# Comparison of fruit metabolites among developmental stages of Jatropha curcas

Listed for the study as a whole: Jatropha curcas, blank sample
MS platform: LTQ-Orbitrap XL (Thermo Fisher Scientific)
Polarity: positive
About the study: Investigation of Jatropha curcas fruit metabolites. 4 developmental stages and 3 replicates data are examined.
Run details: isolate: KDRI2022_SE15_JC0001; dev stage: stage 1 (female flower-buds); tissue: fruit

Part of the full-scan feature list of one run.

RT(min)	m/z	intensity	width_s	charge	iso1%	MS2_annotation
7.30	130.086	3.3e6	7	1	6
7.39	130.086	3.0e6	9	1	7
7.39	218.102	1.1e6	10	1	10
7.41	102.091	1.8e6	9	-	-
7.41	145.050	1.5e6	21	1	7
7.41	121.122	1.3e6	9	-	-
7.69	102.091	2.6e6	24	-	-
7.72	121.122	1.9e6	26	-	-
7.78	118.086	2.8e6	15	-	-
7.84	293.008	2.6e6	52	1	8
7.90	118.086	3.1e6	15	1	6
8.03	102.091	2.6e6	13	-	-
8.06	121.122	2.1e6	30	-	-
8.31	144.102	1.0e6	24	1	8
8.37	121.122	2.1e6	15	-	-
8.46	102.091	2.6e6	18	-	-
8.49	150.058	3.3e6	22	1	5
8.49	222.061	2.4e6	28	1	8
8.52	102.091	2.5e6	9	-	-
8.52	810.916	2.0e6	150	-	-
8.65	145.049	1.1e6	49	-	-
8.68	102.091	2.4e6	9	-	-
8.71	135.065	9.8e5	22	1	6
8.77	150.058	2.0e6	9	-	-
8.81	102.091	2.4e6	7	-	-
8.84	150.058	2.2e6	13	-	-
8.87	102.091	2.6e6	7	-	-
8.87	121.122	2.1e6	9	-	-
8.90	193.034	2.0e6	13	-	-
8.92	256.129	1.0e6	27	-	-
8.95	160.097	1.1e6	32	1	9
9.04	210.061	1.8e7	19	1	6
9.04	193.034	5.8e6	18	1	7
9.04	409.019	4.5e6	28	1	14
9.04	230.990	3.3e6	23	1	6
9.04	175.024	3.1e6	18	1	7
9.04	215.016	1.6e6	23	1	7
9.10	121.122	1.9e6	14	-	-
9.19	102.091	2.5e6	7	-	-
9.19	144.102	2.2e6	11	-	-
9.25	144.102	3.7e6	9	1	8
9.43	810.414	2.2e6	329	-	-
9.53	121.122	2.6e6	13	1	7
9.53	102.091	2.6e6	17	-	-
9.53	103.112	8.6e5	46	1	7
9.56	150.058	1.5e6	7	-	-
9.61	136.062	6.8e7	7	1	5
9.61	150.058	1.8e7	5	1	5
9.61	664.116	1.5e6	7	-	-
9.61	133.032	1.3e6	5	-	-
9.61	137.059	1.2e6	7	-	-
9.61	322.150	8.9e5	7	-	-
9.64	175.024	8.4e5	12	-	-
9.67	222.061	3.0e6	7	1	7
9.67	265.092	8.6e5	8	1	11
9.69	121.122	2.2e6	14	-	-
9.72	210.061	1.8e7	12	1	6
9.72	193.034	5.8e6	12	1	6
9.72	175.024	3.3e6	7	1	6
9.72	230.990	2.2e6	12	1	6
9.72	215.016	1.4e6	14	1	6
9.75	409.019	4.0e6	14	1	13
9.84	609.280	1.5e6	679	1	37
9.87	121.122	2.2e6	9	-	-
9.90	102.091	2.6e6	9	-	-
9.93	188.128	1.5e6	13	1	9
9.97	162.076	1.1e6	17	1	5
10.03	102.091	2.8e6	8	-	-
10.03	256.129	1.6e6	14	1	12
10.10	102.091	2.7e6	31	-	-
10.10	130.050	9.1e5	10	-	-
10.16	121.122	2.0e6	8	-	-
10.23	121.122	2.2e6	18	-	-
10.30	102.091	2.6e6	6	-	-
10.30	158.003	1.1e6	18	-	-
10.39	102.091	2.7e6	8	-	-
10.52	121.122	2.1e6	17	-	-
10.61	307.083	8.7e6	15	2	22
10.61	613.159	1.0e6	13	1	21
10.68	102.091	2.6e6	25	-	-
10.68	158.003	1.1e6	47	-	-
10.87	102.091	2.7e6	16	-	-
10.87	121.122	2.2e6	37	-	-
10.87	811.417	8.6e5	178	-	-
10.93	113.035	9.1e5	10	-	-
11.04	113.034	1.5e6	6	-	-
11.14	102.091	2.7e6	26	-	-
11.14	113.035	1.7e6	8	-	-
11.17	113.034	1.7e6	12	-	-
11.27	121.122	2.0e6	24	-	-
11.33	113.035	1.5e6	20	-	-
11.37	132.102	2.0e6	6	1	17
11.43	132.102	8.2e6	15	1	4
11.50	158.003	1.1e6	54	-	-
11.53	121.122	1.9e6	33	-	-
11.59	102.091	2.5e6	24	-	-
11.62	113.035	4.6e6	7	1	5
11.62	133.105	9.2e5	13	-	-
11.65	132.102	1.4e7	15	1	10
11.65	245.077	7.5e6	11	1	9
11.65	489.146	1.1e6	9	1	20
11.68	113.035	4.9e6	7	1	5
11.74	132.102	2.7e7	13	1	5
11.74	133.105	1.7e6	9	1	3
11.77	193.068	1.2e6	7	2	22
11.83	132.102	1.0e7	5	-	-
11.95	102.091	2.8e6	31	-	-
12.07	182.081	1.3e7	7	1	10
12.10	176.092	3.1e6	10	-	-
12.13	121.122	1.5e6	14	-	-
12.13	241.154	8.5e5	40	-	-
12.15	132.102	2.8e7	10	1	0
12.18	132.102	4.2e7	8	1	0
12.18	145.050	1.2e6	8	-	-
12.21	176.092	5.7e6	7	1	7	C7H14NO4+
12.21	133.105	2.9e6	8	1	3
12.21	307.186	1.4e6	7	1	14
12.24	132.102	4.6e7	7	1	0
12.27	133.105	2.8e6	9	1	3
12.29	145.049	2.7e6	10	1	6
12.32	121.122	1.4e6	23	-	-
12.38	202.144	3.9e6	10	1	11
12.41	268.104	4.1e7	7	1	10
12.44	102.091	2.6e6	16	-	-
12.59	121.122	1.2e6	11	-	-
12.68	152.057	1.6e6	9	1	5
12.71	284.099	1.2e7	9	1	11
12.75	616.173	9.2e5	9	1	25
12.78	350.108	6.4e6	16	1	14
12.78	333.081	3.7e6	16	1	14
12.78	682.182	2.2e6	13	1	28
12.81	121.122	1.1e6	15	-	-
12.84	102.091	2.7e6	26	-	-
12.87	476.096	1.0e6	11	1	18
12.90	121.122	1.1e6	8	-	-
13.03	158.003	1.3e6	60	-	-
13.03	121.122	1.2e6	13	-	-
13.06	102.091	2.8e6	23	1	6
13.18	464.223	5.3e6	9	1	21
13.24	315.071	1.9e6	11	1	12
13.24	333.081	9.2e5	13	1	13
13.37	161.071	1.0e6	8	1	9
13.37	121.122	9.4e5	40	-	-
13.54	102.091	2.8e6	21	-	-
13.63	208.060	4.7e6	13	1	10
13.63	158.003	1.3e6	29	-	-
13.66	370.113	6.0e6	11	1	18
13.79	102.091	2.7e6	17	-	-
13.79	217.155	1.0e6	10	1	8
13.82	315.071	1.9e6	12	1	12
13.82	333.081	1.0e6	10	1	14
13.95	158.003	1.5e6	8	-	-
14.05	163.096	8.7e5	6	1	9
14.08	325.149	9.9e5	8	1	15
14.21	345.081	9.9e6	11	1	16
14.21	102.091	2.6e6	15	-	-
14.24	166.086	2.0e6	9	1	9
14.27	121.086	8.9e5	7	1	4
14.30	102.091	2.6e6	6	-	-
14.34	254.138	1.8e6	10	1	15
14.40	102.091	2.5e6	10	-	-
14.47	102.091	3.0e6	10	-	-
14.56	102.091	2.4e6	9	-	-
14.62	166.086	3.5e7	5	1	13
14.62	120.081	3.5e6	5	1	8
14.67	166.086	4.8e7	7	1	10
14.67	102.091	2.1e6	12	-	-
14.76	102.091	2.5e6	5	-	-
14.85	102.091	2.8e6	11	-	-
14.95	158.003	1.6e6	15	-	-
14.95	384.115	1.1e6	9	1	14
14.98	219.134	2.5e6	9	1	9
15.04	352.102	1.3e6	21	1	17
15.04	387.140	9.6e5	11	1	19
15.10	220.118	1.3e7	7	1	10
15.26	102.091	2.7e6	25	-	-
15.33	158.003	1.6e6	17	-	-
15.36	102.091	2.9e6	20	-	-
15.45	203.139	1.2e6	9	1	10
15.45	233.149	9.9e5	10	1	11
15.45	189.123	9.1e5	9	1	8
15.49	761.213	1.4e6	9	1	37
15.57	577.166	1.4e6	8	1	29
15.60	208.060	2.3e7	12	1	11
15.60	387.140	1.4e7	12	1	18
15.60	739.219	2.7e6	8	1	35
15.60	756.246	1.2e6	8	1	36
15.60	532.166	1.2e6	8	1	24
15.66	102.091	2.5e6	7	-	-
15.75	102.091	2.8e6	9	-	-
15.78	261.144	1.2e6	10	1	13
15.78	229.155	8.8e5	19	1	12
15.81	102.091	2.4e6	12	-	-
15.88	289.070	2.9e6	10	1	17
15.98	158.003	1.6e6	20	-	-
16.17	102.091	2.8e6	37	-	-
16.20	239.149	1.1e6	9	1	11
16.20	256.175	9.5e5	8	1	11
16.27	229.154	1.3e6	15	1	12
16.30	307.081	6.3e6	9	1	17
